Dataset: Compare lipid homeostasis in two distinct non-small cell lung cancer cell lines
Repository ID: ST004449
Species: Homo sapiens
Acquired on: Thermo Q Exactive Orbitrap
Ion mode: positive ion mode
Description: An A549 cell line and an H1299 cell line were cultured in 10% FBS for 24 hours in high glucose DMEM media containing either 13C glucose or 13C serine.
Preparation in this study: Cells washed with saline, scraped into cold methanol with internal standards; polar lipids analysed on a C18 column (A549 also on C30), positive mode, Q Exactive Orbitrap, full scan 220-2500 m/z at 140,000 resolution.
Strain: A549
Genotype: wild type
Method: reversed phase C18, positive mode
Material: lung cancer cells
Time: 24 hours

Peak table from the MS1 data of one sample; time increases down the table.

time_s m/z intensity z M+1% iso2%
480 336.326 1.2e6 1 24 -
480 319.299 3.5e5 1 25 -
480 413.384 2.8e5 1 30 -
480 457.328 3.1e5 1 24 -
481 311.255 1.2e6 1 20 -
481 745.457 8.6e5 1 54 -
481 485.334 5.8e5 - - -
482 482.324 1.4e6 1 30 11
482 876.662 5.2e5 1 49 13
482 504.306 4.4e5 1 25 12
483 598.488 3.9e5 1 34 -
486 393.297 6.5e5 1 23 -
486 313.273 2.7e6 1 20 2
486 832.636 6.7e5 1 46 14
486 523.324 3.8e5 1 31 -
487 331.284 1.1e6 1 19 -
487 518.369 9.0e5 1 33 7
487 550.387 7.3e5 1 35 11
487 381.299 4.3e5 1 27 -
487 369.240 3.0e5 1 24 -
488 436.355 2.6e5 - - -
488 554.462 4.6e5 1 32 -
490 697.645 7.5e5 1 45 13
490 282.279 5.6e5 1 22 -
491 788.609 9.1e5 1 42 11
491 747.472 2.4e5 1 55 -
492 717.614 3.2e6 1 47 15
492 739.596 1.1e6 1 48 14
493 776.663 4.3e5 1 50 15
493 395.276 7.0e5 1 22 -
493 355.284 9.3e5 1 21 -
493 678.470 3.0e5 1 46 -
494 233.117 2.8e5 1 19 -
495 510.436 5.1e5 1 28 -
496 325.271 2.5e5 1 18 -
496 744.583 1.1e6 1 41 14
497 564.366 7.2e5 1 35 14
497 546.355 4.0e5 1 30 13
497 567.376 3.9e5 1 29 29
498 337.271 5.2e5 1 22 -
499 493.248 7.1e5 1 29 -
499 439.318 3.7e5 - - -
499 399.325 3.2e5 1 32 -
500 635.496 3.3e6 1 39 8
500 405.228 8.8e5 1 18 -
500 364.343 6.6e5 1 21 -
500 717.499 6.4e5 1 51 12
500 369.235 5.4e5 1 22 -
500 341.236 4.7e5 1 24 -
500 487.231 4.5e5 - - -
500 346.333 4.2e5 1 22 -
500 629.479 4.1e5 1 39 -
500 711.482 4.0e5 1 43 -
500 343.209 3.1e5 1 24 -
500 345.216 3.1e5 1 19 -
500 451.238 2.8e5 1 29 34
500 509.243 2.8e5 1 26 -
500 385.319 2.7e5 - - -
500 941.750 2.5e5 1 63 -
500 733.495 2.4e5 1 45 -
501 700.557 1.4e6 1 38 9
501 511.282 9.1e5 1 29 -
501 323.225 5.8e5 1 18 -
501 207.032 4.8e5 - - -
502 369.351 1.5e6 1 29 4
502 508.376 6.8e5 1 33 -
502 379.281 5.3e5 1 22 -
502 466.410 4.6e5 1 31 -
502 659.481 3.0e5 2 67 -
502 530.358 2.9e5 1 30 -
503 407.313 6.5e5 1 22 -
503 407.361 2.9e5 - - -
503 551.393 2.5e5 - - -
503 321.227 5.0e5 - - -
504 385.378 1.4e6 1 24 4
505 529.178 1.1e6 1 17 -
505 534.133 6.2e5 1 21 -
505 538.387 6.1e5 1 38 -
506 637.468 3.0e5 2 72 -
506 656.531 1.3e6 1 40 9
506 510.392 4.4e5 - - -
508 367.281 3.3e5 1 24 -
509 615.455 4.1e5 2 70 -
509 405.357 3.3e5 1 23 -
510 466.329 1.0e6 1 25 -
511 488.311 2.8e5 1 29 -
511 469.339 3.4e5 1 22 24
511 628.194 1.5e6 1 56 38
511 371.101 5.9e5 1 29 17
511 226.253 4.5e5 1 19 -
511 355.069 4.3e5 1 29 19
512 612.504 1.4e6 1 31 9
513 593.442 5.0e5 2 64 -
514 441.334 6.5e5 1 34 -
514 265.252 2.4e6 1 18 -
514 247.242 7.2e5 1 19 -
514 383.330 3.6e5 1 29 -
514 381.276 3.3e5 1 28 -
516 419.236 5.6e5 1 33 -
516 441.219 3.7e5 1 36 -
